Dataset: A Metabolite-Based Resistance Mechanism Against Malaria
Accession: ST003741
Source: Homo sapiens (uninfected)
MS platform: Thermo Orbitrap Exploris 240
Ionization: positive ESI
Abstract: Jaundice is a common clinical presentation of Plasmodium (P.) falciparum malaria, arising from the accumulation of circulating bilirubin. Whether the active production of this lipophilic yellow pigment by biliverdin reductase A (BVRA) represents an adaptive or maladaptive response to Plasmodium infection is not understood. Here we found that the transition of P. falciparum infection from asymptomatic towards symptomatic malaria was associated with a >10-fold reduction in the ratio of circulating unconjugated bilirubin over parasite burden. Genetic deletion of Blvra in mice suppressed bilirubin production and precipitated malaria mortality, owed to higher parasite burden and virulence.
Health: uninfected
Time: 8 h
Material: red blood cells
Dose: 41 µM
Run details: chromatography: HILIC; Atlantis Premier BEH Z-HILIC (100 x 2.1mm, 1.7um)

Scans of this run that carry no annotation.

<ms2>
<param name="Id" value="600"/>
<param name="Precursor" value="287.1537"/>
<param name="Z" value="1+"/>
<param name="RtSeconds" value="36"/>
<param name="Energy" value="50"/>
<mz_values>81.0698 97.0049 111.0208 177.0674 180.0806 181.0889 235.0358 256.1584</mz_values>
<intensity_values>25.2 43.0 22.2 90.3 100.0 41.8 19.8 23.4</intensity_values>
</ms2>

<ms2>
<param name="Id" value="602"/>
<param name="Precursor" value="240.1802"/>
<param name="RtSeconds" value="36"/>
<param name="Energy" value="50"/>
<mz_values>57.4224 93.5836</mz_values>
<intensity_values>95.6 100.0</intensity_values>
</ms2>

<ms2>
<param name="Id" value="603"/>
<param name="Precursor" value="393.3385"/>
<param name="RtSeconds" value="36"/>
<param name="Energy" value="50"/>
<mz_values>77.1055 85.9902 233.7703 250.1589 251.1673 307.2008 322.2533</mz_values>
<intensity_values>11.3 13.5 13.9 16.0 18.5 14.4 100.0</intensity_values>
</ms2>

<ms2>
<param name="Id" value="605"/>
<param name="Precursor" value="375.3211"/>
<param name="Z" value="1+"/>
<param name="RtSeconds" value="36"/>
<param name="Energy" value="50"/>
<mz_values>51.9550 70.9487 82.9552 94.0811 118.1167 150.8950 217.7790 244.0137 275.1366 275.2720 283.3343 309.0477 316.3424 355.9555</mz_values>
<intensity_values>95.2 98.5 92.8 93.9 93.9 90.8 95.5 100.0 92.5 91.0 96.5 93.5 98.6 96.4</intensity_values>
</ms2>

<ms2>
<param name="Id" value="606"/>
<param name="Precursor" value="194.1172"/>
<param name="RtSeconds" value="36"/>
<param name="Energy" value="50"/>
<mz_values>58.0652 107.0487 135.0441 191.1575 194.1169</mz_values>
<intensity_values>20.2 24.5 100.0 13.9 73.9</intensity_values>
</ms2>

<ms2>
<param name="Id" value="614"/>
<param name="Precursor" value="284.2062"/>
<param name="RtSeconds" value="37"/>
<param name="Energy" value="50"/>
<mz_values>90.8559 91.6678 103.2450 123.2626 169.8715</mz_values>
<intensity_values>84.5 89.1 93.3 87.2 100.0</intensity_values>
</ms2>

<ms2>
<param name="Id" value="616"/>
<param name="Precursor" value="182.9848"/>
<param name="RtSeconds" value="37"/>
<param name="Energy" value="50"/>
<mz_values>42.1867 43.9602 58.2687 74.0601 99.8087 124.5600 142.3667</mz_values>
<intensity_values>100.0 82.6 81.7 85.7 79.4 93.7 92.0</intensity_values>
</ms2>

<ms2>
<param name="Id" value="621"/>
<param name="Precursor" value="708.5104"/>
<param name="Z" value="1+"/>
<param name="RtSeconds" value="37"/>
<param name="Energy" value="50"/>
<mz_values>98.0169 192.8725 251.0497 327.0788 383.1404 439.2020 495.2654 522.3462 551.3281 607.3900</mz_values>
<intensity_values>10.1 9.0 12.7 74.0 69.7 63.7 100.0 10.2 98.0 41.2</intensity_values>
</ms2>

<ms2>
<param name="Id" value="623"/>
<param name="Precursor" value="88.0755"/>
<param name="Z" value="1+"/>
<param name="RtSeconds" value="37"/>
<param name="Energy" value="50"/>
<mz_values>70.0652 88.0756</mz_values>
<intensity_values>39.6 100.0</intensity_values>
</ms2>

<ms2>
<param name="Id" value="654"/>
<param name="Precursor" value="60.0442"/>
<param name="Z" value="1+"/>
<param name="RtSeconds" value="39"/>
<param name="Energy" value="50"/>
<mz_values>42.0338 43.0178 60.0443</mz_values>
<intensity_values>1.3 35.9 100.0</intensity_values>
</ms2>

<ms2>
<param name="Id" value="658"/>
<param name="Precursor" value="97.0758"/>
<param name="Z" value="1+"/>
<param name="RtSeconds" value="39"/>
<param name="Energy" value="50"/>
<mz_values>42.6007 97.0760</mz_values>
<intensity_values>7.4 100.0</intensity_values>
</ms2>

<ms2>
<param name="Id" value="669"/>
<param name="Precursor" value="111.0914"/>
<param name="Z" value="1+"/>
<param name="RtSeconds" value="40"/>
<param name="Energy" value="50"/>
<mz_values>70.0651 111.0916</mz_values>
<intensity_values>19.2 100.0</intensity_values>
</ms2>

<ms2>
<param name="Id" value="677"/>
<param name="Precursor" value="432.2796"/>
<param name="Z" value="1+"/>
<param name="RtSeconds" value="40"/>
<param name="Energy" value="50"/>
<mz_values>61.2470 67.4950 88.5294 126.6642 168.1296 268.9330</mz_values>
<intensity_values>99.2 96.7 98.4 91.4 100.0 97.1</intensity_values>
</ms2>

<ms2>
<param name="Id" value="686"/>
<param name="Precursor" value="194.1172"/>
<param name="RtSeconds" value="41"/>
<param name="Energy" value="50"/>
<mz_values>58.0651 81.8883 124.8469 135.0438 194.1178</mz_values>
<intensity_values>42.4 12.9 15.1 100.0 61.1</intensity_values>
</ms2>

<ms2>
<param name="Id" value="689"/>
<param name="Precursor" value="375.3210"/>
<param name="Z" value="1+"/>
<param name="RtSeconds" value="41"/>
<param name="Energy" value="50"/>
<mz_values>64.8951 71.2092 73.0921 88.6959 298.5838</mz_values>
<intensity_values>75.0 84.0 100.0 85.9 96.5</intensity_values>
</ms2>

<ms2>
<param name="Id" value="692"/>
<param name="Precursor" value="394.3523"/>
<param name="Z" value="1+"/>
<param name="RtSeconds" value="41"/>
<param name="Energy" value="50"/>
<mz_values>195.1211 319.1499 323.2587 394.3468</mz_values>
<intensity_values>48.2 40.3 38.8 100.0</intensity_values>
</ms2>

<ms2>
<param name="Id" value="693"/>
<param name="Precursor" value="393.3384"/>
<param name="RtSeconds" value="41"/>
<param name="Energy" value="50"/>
<mz_values>55.9796 250.1575 251.1668 264.2283 322.2527 357.1693</mz_values>
<intensity_values>16.5 17.9 22.5 17.1 100.0 19.4</intensity_values>
</ms2>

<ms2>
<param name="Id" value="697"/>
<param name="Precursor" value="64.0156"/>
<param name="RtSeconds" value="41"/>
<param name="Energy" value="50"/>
<mz_values>40.2059 43.9357 45.2294 46.0319 47.0573 47.1826 47.5964 49.0499 50.3570 52.9009 56.3774 58.2893 59.3658 60.1609</mz_values>
<intensity_values>91.7 100.0 80.3 82.9 86.9 83.0 78.1 81.3 86.7 90.8 78.6 87.0 84.5 80.4</intensity_values>
</ms2>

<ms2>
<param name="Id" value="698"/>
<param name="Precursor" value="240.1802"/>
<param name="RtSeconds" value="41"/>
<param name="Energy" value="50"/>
<mz_values>55.3196 67.2416 84.8923</mz_values>
<intensity_values>100.0 84.6 80.3</intensity_values>
</ms2>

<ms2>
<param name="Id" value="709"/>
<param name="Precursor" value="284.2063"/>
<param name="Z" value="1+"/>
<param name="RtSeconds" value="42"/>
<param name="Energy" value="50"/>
<mz_values>56.8249 59.3750 77.4799 146.2780 168.5883</mz_values>
<intensity_values>87.2 94.7 91.7 99.1 100.0</intensity_values>
</ms2>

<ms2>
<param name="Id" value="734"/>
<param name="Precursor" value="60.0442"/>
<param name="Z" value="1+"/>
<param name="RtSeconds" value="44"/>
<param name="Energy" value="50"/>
<mz_values>42.0338 43.0178 60.0443</mz_values>
<intensity_values>1.5 35.6 100.0</intensity_values>
</ms2>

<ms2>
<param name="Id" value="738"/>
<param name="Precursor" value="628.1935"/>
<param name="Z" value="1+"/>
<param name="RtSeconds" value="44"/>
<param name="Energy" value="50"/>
<mz_values>73.0468 91.0574 114.0732 223.0619 225.0429 266.9996 268.9824 281.0478 285.0113 355.0706</mz_values>
<intensity_values>100.0 31.0 39.7 36.4 82.8 26.6 29.9 21.5 64.7 60.5</intensity_values>
</ms2>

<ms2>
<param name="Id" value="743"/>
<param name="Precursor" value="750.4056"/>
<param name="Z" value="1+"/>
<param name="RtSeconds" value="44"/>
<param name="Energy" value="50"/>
<mz_values>93.9561 121.0806 147.1166 219.0939 242.1210 333.0612 471.1472 693.3511 709.3802 750.4023</mz_values>
<intensity_values>6.5 7.2 10.8 14.5 6.9 7.1 8.0 32.9 100.0 32.4</intensity_values>
</ms2>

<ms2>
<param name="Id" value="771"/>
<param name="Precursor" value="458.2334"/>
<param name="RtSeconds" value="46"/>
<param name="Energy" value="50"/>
<mz_values>91.0545 107.0855 119.0853 135.0807</mz_values>
<intensity_values>6.4 14.7 100.0 12.2</intensity_values>
</ms2>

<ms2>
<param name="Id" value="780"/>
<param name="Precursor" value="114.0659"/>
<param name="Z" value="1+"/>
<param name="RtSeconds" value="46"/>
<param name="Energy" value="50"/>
<mz_values>44.0494 62.8866 86.0709 114.0660</mz_values>
<intensity_values>90.9 7.2 8.3 100.0</intensity_values>
</ms2>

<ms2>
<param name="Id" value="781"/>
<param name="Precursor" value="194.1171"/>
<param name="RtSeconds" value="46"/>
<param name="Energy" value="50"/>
<mz_values>58.0651 135.0438 162.0556 194.1163</mz_values>
<intensity_values>40.2 100.0 36.5 47.9</intensity_values>
</ms2>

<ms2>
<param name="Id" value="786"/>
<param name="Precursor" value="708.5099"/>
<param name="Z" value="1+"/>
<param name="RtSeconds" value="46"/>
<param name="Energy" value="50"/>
<mz_values>79.9839 103.8835 153.9460 251.0473 287.2574 327.0773 383.1406 439.2034 452.4774 495.2643 551.3264 607.3927</mz_values>
<intensity_values>12.4 10.4 13.0 21.0 12.7 87.8 54.8 51.8 13.1 100.0 86.5 53.1</intensity_values>
</ms2>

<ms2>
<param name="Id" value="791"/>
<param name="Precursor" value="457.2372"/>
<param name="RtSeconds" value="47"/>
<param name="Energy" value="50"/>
<mz_values>86.0830 107.0856 119.0857 403.4173</mz_values>
<intensity_values>11.5 18.1 100.0 12.2</intensity_values>
</ms2>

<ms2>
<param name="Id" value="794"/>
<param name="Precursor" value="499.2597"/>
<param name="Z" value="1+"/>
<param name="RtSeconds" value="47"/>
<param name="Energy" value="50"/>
<mz_values>59.0603 80.3375 82.2479 90.7779 118.2947 228.4312</mz_values>
<intensity_values>100.0 6.9 6.5 6.4 6.6 7.9</intensity_values>
</ms2>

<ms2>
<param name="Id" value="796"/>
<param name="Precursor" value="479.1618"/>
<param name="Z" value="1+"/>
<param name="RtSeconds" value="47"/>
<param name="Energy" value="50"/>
<mz_values>103.1713 385.1029</mz_values>
<intensity_values>100.0 89.8</intensity_values>
</ms2>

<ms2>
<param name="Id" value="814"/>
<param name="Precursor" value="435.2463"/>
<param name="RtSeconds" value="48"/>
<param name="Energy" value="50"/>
<mz_values>75.9293 89.0597 119.0855 120.0895 148.1953 191.1181</mz_values>
<intensity_values>45.8 50.0 96.0 80.9 47.8 100.0</intensity_values>
</ms2>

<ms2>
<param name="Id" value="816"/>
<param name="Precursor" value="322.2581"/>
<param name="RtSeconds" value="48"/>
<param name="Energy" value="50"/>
<mz_values>85.6642 98.2504 244.1660 266.6667</mz_values>
<intensity_values>100.0 89.6 89.9 76.3</intensity_values>
</ms2>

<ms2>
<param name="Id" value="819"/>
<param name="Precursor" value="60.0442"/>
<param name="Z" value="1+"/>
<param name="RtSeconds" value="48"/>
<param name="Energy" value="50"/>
<mz_values>42.0338 43.0178 60.0443</mz_values>
<intensity_values>1.4 37.9 100.0</intensity_values>
</ms2>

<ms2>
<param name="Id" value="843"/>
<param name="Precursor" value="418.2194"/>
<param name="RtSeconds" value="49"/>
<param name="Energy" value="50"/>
<mz_values>59.9598 92.0578 119.0854 120.0886 121.0924 132.0849 165.8312 254.1707</mz_values>
<intensity_values>8.9 9.4 100.0 92.1 25.1 7.5 7.3 7.8</intensity_values>
</ms2>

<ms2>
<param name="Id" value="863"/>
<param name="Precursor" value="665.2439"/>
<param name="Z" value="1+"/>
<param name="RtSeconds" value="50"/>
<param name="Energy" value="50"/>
<mz_values>154.1506 188.0703 315.0948 315.1359 497.2796 553.3357</mz_values>
<intensity_values>55.2 84.2 78.5 100.0 76.1 78.6</intensity_values>
</ms2>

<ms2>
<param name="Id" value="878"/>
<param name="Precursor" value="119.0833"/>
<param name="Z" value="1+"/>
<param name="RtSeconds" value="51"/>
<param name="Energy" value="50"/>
<mz_values>58.0050 60.0561 91.0544 117.0703 119.0854</mz_values>
<intensity_values>7.2 7.9 28.6 12.0 100.0</intensity_values>
</ms2>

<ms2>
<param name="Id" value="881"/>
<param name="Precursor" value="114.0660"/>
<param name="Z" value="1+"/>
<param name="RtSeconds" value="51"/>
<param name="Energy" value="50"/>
<mz_values>44.0494 68.0492 86.0715 114.0663</mz_values>
<intensity_values>91.2 13.4 14.9 100.0</intensity_values>
</ms2>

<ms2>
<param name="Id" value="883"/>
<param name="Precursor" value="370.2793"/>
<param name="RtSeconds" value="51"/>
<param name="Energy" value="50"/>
<mz_values>59.0493 80.0279 161.0496 347.6956</mz_values>
<intensity_values>100.0 31.4 34.0 33.9</intensity_values>
</ms2>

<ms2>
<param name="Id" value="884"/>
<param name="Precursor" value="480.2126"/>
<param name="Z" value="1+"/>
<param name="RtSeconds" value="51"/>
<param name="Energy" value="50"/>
<mz_values>84.0988 305.0500 332.1287 405.1691 461.9227 465.1883 480.2132</mz_values>
<intensity_values>23.3 28.5 27.3 25.2 29.4 64.5 100.0</intensity_values>
</ms2>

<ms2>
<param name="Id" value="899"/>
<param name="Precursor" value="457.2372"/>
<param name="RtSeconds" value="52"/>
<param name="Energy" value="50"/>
<mz_values>54.0010 60.3811 76.3728 89.6358 118.3657</mz_values>
<intensity_values>85.4 75.9 78.8 100.0 86.7</intensity_values>
</ms2>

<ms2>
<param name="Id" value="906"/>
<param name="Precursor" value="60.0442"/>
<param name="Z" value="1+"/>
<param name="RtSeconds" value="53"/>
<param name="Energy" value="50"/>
<mz_values>42.0338 43.0178 60.0443</mz_values>
<intensity_values>1.2 37.1 100.0</intensity_values>
</ms2>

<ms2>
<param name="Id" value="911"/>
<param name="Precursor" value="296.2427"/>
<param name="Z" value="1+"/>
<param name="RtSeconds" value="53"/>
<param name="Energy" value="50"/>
<mz_values>59.0490 83.4877 121.0470 173.0106 230.5305</mz_values>
<intensity_values>100.0 22.2 21.9 24.5 19.4</intensity_values>
</ms2>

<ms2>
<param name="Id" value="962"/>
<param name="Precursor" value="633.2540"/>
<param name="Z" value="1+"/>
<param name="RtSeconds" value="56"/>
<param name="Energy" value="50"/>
<mz_values>97.0212 153.0696 156.9867 240.2030 281.1555 299.1393 327.3991</mz_values>
<intensity_values>41.2 32.4 33.6 36.6 31.7 100.0 34.2</intensity_values>
</ms2>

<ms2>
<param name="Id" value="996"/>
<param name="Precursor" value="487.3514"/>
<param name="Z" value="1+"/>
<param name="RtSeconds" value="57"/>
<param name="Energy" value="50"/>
<mz_values>67.0711 91.0610 119.1134 121.8715 346.3327 383.3238 409.7873</mz_values>
<intensity_values>52.1 51.1 56.9 47.9 100.0 55.5 48.0</intensity_values>
</ms2>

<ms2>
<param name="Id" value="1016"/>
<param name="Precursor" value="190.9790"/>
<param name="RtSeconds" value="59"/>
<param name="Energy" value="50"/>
<mz_values>43.3337 48.3319 55.8685 105.9633</mz_values>
<intensity_values>39.7 38.5 31.9 100.0</intensity_values>
</ms2>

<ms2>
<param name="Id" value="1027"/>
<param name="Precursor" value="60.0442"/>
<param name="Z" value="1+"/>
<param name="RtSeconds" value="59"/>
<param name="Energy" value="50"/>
<mz_values>42.0337 43.0178 60.0443</mz_values>
<intensity_values>1.7 34.3 100.0</intensity_values>
</ms2>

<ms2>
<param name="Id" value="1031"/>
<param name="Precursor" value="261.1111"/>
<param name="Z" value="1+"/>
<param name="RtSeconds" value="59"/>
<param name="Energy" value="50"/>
<mz_values>68.3597 80.3346 128.0995 173.8521</mz_values>
<intensity_values>91.9 80.8 100.0 92.4</intensity_values>
</ms2>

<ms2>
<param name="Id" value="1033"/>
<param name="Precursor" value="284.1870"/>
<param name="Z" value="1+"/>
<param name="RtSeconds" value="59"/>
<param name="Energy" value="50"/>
<mz_values>95.3266 132.6280 182.0996 231.3447</mz_values>
<intensity_values>100.0 88.2 96.1 88.0</intensity_values>
</ms2>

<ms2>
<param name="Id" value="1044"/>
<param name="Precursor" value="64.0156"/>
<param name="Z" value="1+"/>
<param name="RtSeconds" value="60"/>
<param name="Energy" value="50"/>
<mz_values>50.5981 52.8260</mz_values>
<intensity_values>100.0 93.3</intensity_values>
</ms2>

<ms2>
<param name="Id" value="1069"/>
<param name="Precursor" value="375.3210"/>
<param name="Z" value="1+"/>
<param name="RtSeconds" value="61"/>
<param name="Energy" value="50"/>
<mz_values>63.9345 88.9797 111.0322 191.2471 214.7869 215.8952 263.3310 323.8177</mz_values>
<intensity_values>93.0 95.5 100.0 84.1 84.2 96.6 97.5 94.1</intensity_values>
</ms2>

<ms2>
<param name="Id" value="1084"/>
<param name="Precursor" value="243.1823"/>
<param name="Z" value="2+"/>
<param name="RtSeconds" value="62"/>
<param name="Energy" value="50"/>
<mz_values>59.9609 62.8231 102.0913 113.2352 145.1112</mz_values>
<intensity_values>38.3 31.6 100.0 31.1 36.9</intensity_values>
</ms2>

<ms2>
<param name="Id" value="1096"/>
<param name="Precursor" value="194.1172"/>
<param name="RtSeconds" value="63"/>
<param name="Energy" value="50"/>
<mz_values>58.0652 107.0492 135.0439 180.9812 194.1178</mz_values>
<intensity_values>30.8 21.2 100.0 7.6 53.0</intensity_values>
</ms2>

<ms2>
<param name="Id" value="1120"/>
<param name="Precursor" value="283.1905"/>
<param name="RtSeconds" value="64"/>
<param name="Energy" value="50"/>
<mz_values>55.7669 61.6332 69.1076 84.5200 86.0426 89.0596 102.5853 110.2147 127.2690</mz_values>
<intensity_values>41.2 39.9 40.3 42.1 37.6 100.0 45.8 44.0 40.7</intensity_values>
</ms2>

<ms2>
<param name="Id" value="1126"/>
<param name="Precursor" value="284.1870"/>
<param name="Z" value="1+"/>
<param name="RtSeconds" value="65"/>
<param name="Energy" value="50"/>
<mz_values>114.9007 140.8648 175.0588 229.9442</mz_values>
<intensity_values>85.3 95.3 100.0 86.0</intensity_values>
</ms2>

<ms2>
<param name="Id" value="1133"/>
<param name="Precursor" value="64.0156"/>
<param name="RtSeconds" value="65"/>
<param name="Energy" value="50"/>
<mz_values>46.5247 51.7775</mz_values>
<intensity_values>87.2 100.0</intensity_values>
</ms2>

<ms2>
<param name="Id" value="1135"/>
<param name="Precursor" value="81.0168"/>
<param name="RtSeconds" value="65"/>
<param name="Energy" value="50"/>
<mz_values>42.9039 42.9326 63.0064 65.9935 81.0169</mz_values>
<intensity_values>8.6 8.7 15.4 22.1 100.0</intensity_values>
</ms2>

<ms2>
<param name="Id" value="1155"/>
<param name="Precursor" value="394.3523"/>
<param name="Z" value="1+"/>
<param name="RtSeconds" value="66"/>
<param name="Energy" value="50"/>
<mz_values>98.9744 134.0969 137.1648 137.9065 323.2560 394.3479</mz_values>
<intensity_values>57.2 80.6 53.2 53.8 86.5 100.0</intensity_values>
</ms2>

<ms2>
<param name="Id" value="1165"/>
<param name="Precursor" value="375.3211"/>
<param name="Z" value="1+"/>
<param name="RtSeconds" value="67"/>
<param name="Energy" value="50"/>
<mz_values>63.7436 89.7379 103.0899 339.6281</mz_values>
<intensity_values>100.0 87.7 79.7 79.2</intensity_values>
</ms2>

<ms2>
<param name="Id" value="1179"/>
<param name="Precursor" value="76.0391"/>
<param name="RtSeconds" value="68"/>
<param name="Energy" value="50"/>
<mz_values>54.6593 76.0392</mz_values>
<intensity_values>31.4 100.0</intensity_values>
</ms2>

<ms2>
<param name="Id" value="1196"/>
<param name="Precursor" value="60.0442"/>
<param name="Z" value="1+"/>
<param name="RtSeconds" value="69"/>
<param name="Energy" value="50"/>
<mz_values>42.0338 43.0178 60.0443</mz_values>
<intensity_values>1.3 35.0 100.0</intensity_values>
</ms2>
